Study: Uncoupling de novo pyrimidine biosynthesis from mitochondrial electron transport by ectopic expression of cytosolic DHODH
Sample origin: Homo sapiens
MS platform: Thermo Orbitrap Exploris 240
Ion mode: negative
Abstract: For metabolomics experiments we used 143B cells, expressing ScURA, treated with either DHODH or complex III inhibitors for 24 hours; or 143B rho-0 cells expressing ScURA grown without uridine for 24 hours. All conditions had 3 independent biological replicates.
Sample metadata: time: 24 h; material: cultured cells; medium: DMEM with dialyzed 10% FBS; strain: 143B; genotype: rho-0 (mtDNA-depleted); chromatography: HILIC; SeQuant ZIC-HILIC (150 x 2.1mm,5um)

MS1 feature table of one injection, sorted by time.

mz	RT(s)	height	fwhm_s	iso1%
84.009	1024	1.6e5	15	-
213.186	1024	1.5e5	10	-
394.871	1026	1.9e5	25	-
388.867	1026	1.7e5	10	-
175.960	1026	1.6e5	5	-
128.997	1026	1.2e5	8	-
90.971	1026	2.5e5	15	-
550.842	1026	1.3e5	4	-
406.839	1028	1.8e5	8	-
89.043	1028	1.4e5	9	-
428.822	1030	2.2e5	10	-
213.150	1031	2.0e5	14	-
293.176	1031	1.3e5	8	-
156.946	1033	1.1e6	17	-
128.997	1033	2.0e5	9	-
115.076	1033	1.6e5	5	-
396.860	1033	1.5e5	17	-
185.155	1033	1.3e5	11	-
162.982	1035	1.4e5	14	-
281.249	1036	2.8e5	22	-
256.918	1036	1.8e5	35	-
184.961	1037	1.9e5	21	-
94.993	1038	2.1e5	24	-
61.006	1038	2.0e5	24	-
83.025	1039	2.7e5	23	-
410.858	1039	1.4e5	14	-
408.026	1039	1.2e5	10	-
60.991	1040	6.1e5	7	-
60.986	1040	4.1e5	8	-
157.123	1040	2.9e5	19	-
86.025	1040	9.5e4	5	-
116.929	1040	9.5e5	4	-
199.000	1040	1.5e5	31	-
106.041	1041	3.4e5	9	-
82.030	1041	1.3e5	15	-
438.848	1042	1.9e5	44	-
74.025	1043	1.9e5	27	-
614.812	1043	1.8e5	9	-
216.925	1044	1.4e5	6	-
157.087	1045	2.5e5	11	-
234.936	1046	1.4e5	15	-
165.041	1046	1.3e5	10	-
213.186	1047	1.3e5	16	-
61.017	1047	1.0e5	7	-
430.993	1048	1.7e5	8	-
416.866	1049	4.1e5	41	-
269.249	1049	2.3e5	35	-
221.155	1049	2.0e5	22	-
98.967	1049	1.3e5	7	-
235.121	1050	4.3e5	19	-
374.878	1050	1.3e5	10	-
175.960	1050	1.2e5	9	-
156.946	1051	6.2e5	22	-
185.118	1051	2.4e5	22	-
614.812	1052	1.5e5	16	-
724.830	1052	1.4e5	10	-
71.014	1052	1.2e5	7	-
212.912	1053	1.4e5	8	-
157.087	1053	1.4e5	4	-
60.987	1054	5.8e5	6	-
61.004	1054	2.8e5	12	-
230.914	1055	1.9e5	8	-
174.959	1055	1.7e5	20	-
89.043	1055	1.3e5	13	-
85.029	1056	2.0e5	25	-
256.918	1056	1.0e5	7	-
194.906	1058	5.7e5	9	-
117.019	1058	2.7e5	27	-
143.071	1058	1.8e5	19	-
205.160	1058	1.3e5	8	-
293.176	1059	1.4e5	12	-
285.271	1060	1.2e5	13	-
199.000	1066	1.9e5	8	-
60.986	1067	6.2e5	6	-
90.971	1067	2.1e5	17	-
140.978	1067	1.9e5	12	-
281.161	1067	1.8e5	15	-
157.087	1067	1.6e5	4	-
116.929	1068	8.4e5	5	-
84.009	1069	2.5e5	18	-
87.045	1069	1.6e5	31	-
430.993	1069	1.5e5	10	-
88.040	1069	1.5e5	8	-
166.994	1070	1.6e5	8	-
60.999	1073	5.0e5	5	-
184.968	1075	1.9e5	20	-
94.993	1075	1.8e5	16	-
206.047	1076	1.2e5	11	-
281.161	1077	1.9e5	5	-
199.000	1077	1.5e5	14	-
258.913	1078	5.6e5	51	-
364.877	1078	1.9e5	7	-
185.118	1079	1.7e5	16	-
60.990	1080	7.3e5	8	-
117.019	1080	1.9e5	16	-
61.002	1080	1.7e5	12	-
61.001	1081	2.1e5	12	-
89.043	1081	1.3e5	6	-
205.160	1082	6.2e5	12	-
156.946	1084	2.6e5	5	-
224.166	1084	2.5e5	10	-
131.071	1085	2.0e5	7	-
90.971	1085	1.8e5	6	-
206.950	1085	1.4e5	9	-
61.005	1087	2.1e5	30	-
143.071	1087	1.3e5	11	-
61.000	1087	5.5e5	4	-
157.087	1087	2.1e5	8	-
408.026	1088	1.6e5	9	-
89.024	1089	5.7e5	7	-
293.176	1089	2.3e5	19	-
224.916	1089	1.5e5	9	-
166.994	1089	1.3e5	8	-
255.237	1091	2.1e5	9	-
297.243	1092	2.2e5	22	-
226.864	1093	4.5e5	18	-
98.967	1093	1.6e5	10	-
117.019	1094	1.9e5	20	-
244.906	1095	1.7e5	13	-
184.961	1096	2.3e5	41	-
199.000	1096	1.7e5	6	-
334.896	1097	2.2e5	9	-
60.986	1099	5.7e5	9	-
84.009	1099	2.4e5	53	-
131.071	1099	1.9e5	13	-
146.966	1100	2.3e5	13	-
293.176	1100	2.3e5	12	-
90.971	1101	1.2e5	9	-
157.123	1102	2.3e5	11	-
165.041	1102	1.2e5	13	-
218.920	1103	1.8e5	11	-
224.166	1105	2.2e5	17	-
184.968	1105	2.0e5	20	-
116.929	1108	1.0e6	5	-
60.990	1108	6.7e5	4	-
204.913	1108	1.7e5	16	-
188.939	1109	3.2e5	11	-
94.981	1110	5.8e5	87	-
162.960	1110	4.5e5	27	-
89.043	1110	2.9e5	6	-
140.978	1110	2.9e5	18	-
102.056	1110	1.4e5	11	-
297.243	1112	2.8e5	70	-
184.961	1113	2.2e5	18	-
206.950	1113	2.0e5	22	-
430.993	1113	1.5e5	17	-
281.249	1115	2.6e5	12	-
196.939	1116	5.0e5	19	-
166.994	1116	1.4e5	8	-
87.045	1117	1.9e5	21	-
268.924	1118	1.8e5	5	-
244.906	1118	1.8e5	15	-
61.000	1119	7.6e5	7	-
226.864	1119	4.4e5	13	-
235.121	1119	2.3e5	43	-
281.161	1119	1.8e5	22	-
290.029	1120	1.3e5	4	-
143.071	1121	1.8e5	16	-
143.108	1121	1.4e5	6	-
221.154	1122	1.2e5	5	-
253.217	1124	3.2e5	17	-
199.000	1126	2.5e5	26	-
169.098	1126	2.0e5	8	-
165.041	1126	1.9e5	27	-
80.012	1126	1.6e5	22	-
325.184	1127	1.2e5	7	-
185.118	1129	2.3e5	47	-
146.966	1129	1.7e5	11	-
238.128	1129	1.3e5	10	-
197.097	1129	1.3e5	5	-
184.968	1130	1.7e5	24	-
131.071	1130	1.6e5	14	-
166.994	1130	1.3e5	7	-
60.986	1131	7.1e5	8	-
237.134	1131	1.8e5	16	-
60.999	1132	6.0e5	8	-
226.864	1132	4.5e5	16	-
205.160	1132	2.1e5	8	-
377.982	1132	2.0e5	15	-
268.924	1132	1.6e5	10	-
241.217	1133	2.0e5	22	-
102.056	1133	1.5e5	6	-
293.176	1136	2.3e5	19	-
166.994	1137	1.7e5	11	-
334.896	1139	3.4e5	54	-
87.009	1142	2.1e5	39	-
268.924	1144	1.9e5	7	-
199.000	1146	2.3e5	32	-
244.906	1147	3.0e5	19	-
255.237	1147	2.0e5	11	-
199.134	1147	1.9e5	13	-
237.134	1147	1.9e5	16	-
206.047	1148	2.8e5	11	-
290.029	1148	1.9e5	33	-
165.041	1148	1.4e5	8	-
100.986	1149	4.6e5	43	-
400.867	1150	2.3e5	34	-
228.932	1151	6.8e5	79	-
84.009	1151	2.6e5	16	-
213.186	1151	1.2e5	12	-
224.165	1152	1.8e5	5	-
61.000	1153	6.5e5	6	-
60.986	1153	5.9e5	13	-
61.006	1154	1.7e5	5	-
235.121	1155	2.4e5	7	-
171.066	1155	1.7e5	7	-
129.056	1156	2.9e5	45	-
85.029	1158	2.1e5	81	-
206.950	1158	1.9e5	45	-
162.960	1159	4.8e5	48	-
312.914	1159	2.8e5	13	-
131.071	1159	1.8e5	7	-
60.986	1161	6.7e5	14	-
87.009	1161	2.2e5	11	-
325.185	1161	1.4e5	8	-
157.087	1162	1.6e5	17	-
184.968	1162	1.4e5	8	-
184.961	1164	2.4e5	36	-
244.906	1165	2.4e5	16	-
115.076	1166	1.3e5	6	-
257.240	1167	3.0e5	36	-
128.997	1167	2.9e5	50	-
221.155	1167	1.8e5	9	-
294.903	1168	2.3e5	18	-
131.071	1168	1.4e5	5	-
89.043	1170	2.1e5	5	-
311.169	1170	1.7e5	10	-
85.029	1172	1.9e5	10	-
60.980	1172	1.8e5	17	-
60.987	1173	7.2e5	10	-
61.004	1175	2.3e5	27	-
169.098	1175	1.9e5	8	-
290.029	1176	1.5e5	9	-
281.249	1177	2.4e5	86	-
87.045	1177	1.6e5	15	-
310.878	1178	1.6e5	5	-
253.217	1179	3.1e5	48	-
237.134	1179	2.1e5	32	-
297.243	1180	2.7e5	26	-
60.987	1181	6.5e5	4	-
226.865	1181	4.5e5	10	-
184.968	1181	1.6e5	7	-
239.140	1182	3.5e5	22	-
241.217	1183	2.5e5	43	-
162.982	1183	1.6e5	20	-
185.118	1183	1.5e5	23	-
269.248	1184	1.7e5	10	-
227.202	1185	4.3e5	13	-
293.176	1185	2.7e5	24	-
60.999	1186	5.7e5	11	-
281.161	1186	1.6e5	17	-
60.968	1186	1.4e5	10	-
312.011	1187	3.6e5	19	-
165.041	1187	1.7e5	13	-
199.000	1188	2.1e5	24	-
271.228	1188	1.7e5	15	-
205.160	1189	2.1e5	13	-
60.986	1191	6.2e5	16	-
89.043	1191	2.1e5	13	-
268.924	1193	1.5e5	11	-
61.000	1195	7.0e5	10	-
117.019	1196	2.1e5	42	-
87.045	1196	2.7e5	46	-
146.966	1198	2.5e5	22	-
224.165	1198	1.9e5	15	-
89.043	1198	1.8e5	7	-
86.025	1198	1.3e5	7	-
60.999	1200	6.7e5	9	-
60.979	1202	1.6e5	7	-
60.987	1203	6.6e5	5	-
140.978	1203	2.9e5	12	-
269.249	1203	2.2e5	12	-
87.009	1203	2.1e5	10	-
185.118	1203	1.8e5	6	-
115.076	1205	1.9e5	22	-
430.993	1208	2.2e5	12	-
129.056	1210	2.3e5	39	-
224.165	1210	1.7e5	7	-
61.000	1212	6.8e5	10	-
237.134	1212	1.8e5	33	-
146.966	1212	1.4e5	4	-
226.864	1213	4.8e5	10	-
400.867	1213	2.2e5	8	-
206.950	1214	2.6e5	39	-
143.108	1214	1.8e5	12	-
61.006	1214	1.7e5	10	-
169.098	1215	1.5e5	9	-
61.000	1216	6.4e5	6	-
140.978	1216	2.3e5	7	-
271.228	1216	1.8e5	8	-
290.029	1216	1.7e5	13	-
204.913	1218	2.4e5	49	-
226.862	1219	5.6e5	121	-
101.024	1219	2.7e5	16	-
185.118	1219	1.9e5	13	-
60.986	1220	7.2e5	14	-
269.249	1221	2.1e5	7	-
241.217	1221	1.9e5	24	-
143.071	1223	1.4e5	12	-
226.864	1225	4.6e5	15	-
325.184	1225	1.9e5	12	-
184.961	1225	2.9e5	11	-
157.123	1226	3.1e5	37	-
312.914	1226	1.4e5	7	-
61.000	1228	8.1e5	4	-
205.160	1228	2.0e5	30	-
297.243	1229	2.5e5	10	-
115.076	1230	2.0e5	25	-
140.978	1232	2.0e5	22	-
89.043	1232	1.9e5	11	-
199.000	1233	2.5e5	34	-
84.009	1233	2.4e5	18	-
80.012	1234	1.5e5	8	-
100.986	1235	3.1e5	12	-
184.968	1235	2.0e5	4	-
290.029	1236	1.6e5	9	-
60.986	1237	7.6e5	18	-
75.009	1238	4.4e5	85	-
253.217	1238	2.3e5	46	-
129.056	1238	1.4e5	10	-
184.961	1240	2.3e5	19	-
143.108	1240	1.7e5	6	-
71.014	1241	1.1e5	8	-
334.896	1242	3.2e5	20	-
310.878	1243	1.7e5	15	-
213.150	1243	1.5e5	16	-
297.243	1244	2.3e5	16	-
89.043	1244	1.9e5	5	-
166.994	1248	1.8e5	9	-
60.987	1250	8.0e5	10	-
235.121	1250	3.2e5	13	-
87.009	1250	2.4e5	16	-
165.041	1250	1.9e5	18	-
281.249	1251	2.7e5	13	-
85.030	1251	2.5e5	57	-
269.249	1252	2.0e5	12	-
244.906	1252	2.0e5	15	-
68.996	1256	1.7e5	9	-
334.896	1259	2.1e5	11	-
89.043	1259	1.8e5	12	-
80.012	1259	1.6e5	9	-
206.950	1260	2.3e5	27	-
61.009	1260	1.5e5	7	-
61.005	1261	1.8e5	27	-
224.166	1262	2.2e5	9	-
205.160	1264	2.4e5	8	-
281.249	1266	2.6e5	10	-
311.169	1266	1.7e5	21	-
184.961	1269	2.5e5	34	-
129.056	1269	2.0e5	19	-
131.071	1269	1.6e5	13	-
294.904	1270	1.9e5	5	-
162.982	1270	1.5e5	9	-
185.118	1271	2.8e5	11	-
115.040	1271	2.7e5	40	-
184.968	1271	2.2e5	15	-
244.906	1271	1.8e5	6	-
169.098	1274	1.6e5	26	-
140.978	1275	2.5e5	33	-
166.994	1276	1.4e5	10	-
221.155	1277	1.5e5	14	-
325.184	1278	2.0e5	10	-
206.047	1281	3.8e5	29	-
237.134	1281	1.6e5	15	-
178.903	1282	2.3e5	17	-
89.043	1284	1.8e5	36	-
294.903	1284	1.6e5	8	-
165.041	1285	2.3e5	10	-
244.906	1285	2.0e5	18	-
238.128	1285	2.0e5	17	-
269.249	1286	1.9e5	10	-
60.987	1287	6.2e5	8	-
185.155	1287	1.5e5	9	-
101.024	1288	2.5e5	49	-
185.118	1288	2.4e5	10	-
205.160	1291	1.8e5	21	-
269.212	1292	5.8e5	27	-
325.184	1292	2.0e5	20	-
182.964	1293	8.1e5	113	-
297.243	1293	2.4e5	25	-
199.000	1293	2.0e5	16	-
204.913	1294	2.0e5	8	-
143.071	1294	1.2e5	10	-
281.248	1295	2.9e5	6	-
311.169	1298	1.8e5	8	-
80.012	1301	2.1e5	11	-
205.160	1301	2.0e5	12	-
166.994	1301	1.7e5	9	-
226.864	1302	5.4e5	29	-
238.128	1305	1.2e5	7	-
334.896	1309	1.6e5	21	-
102.064	1309	1.3e5	12	-
68.996	1311	1.9e5	12	-
162.982	1311	1.9e5	12	-
178.903	1311	1.9e5	13	-
87.045	1312	3.6e5	7	-
60.986	1313	7.0e5	13	-
257.240	1314	3.3e5	35	-
61.001	1315	5.0e5	6	-
244.906	1315	1.3e5	6	-
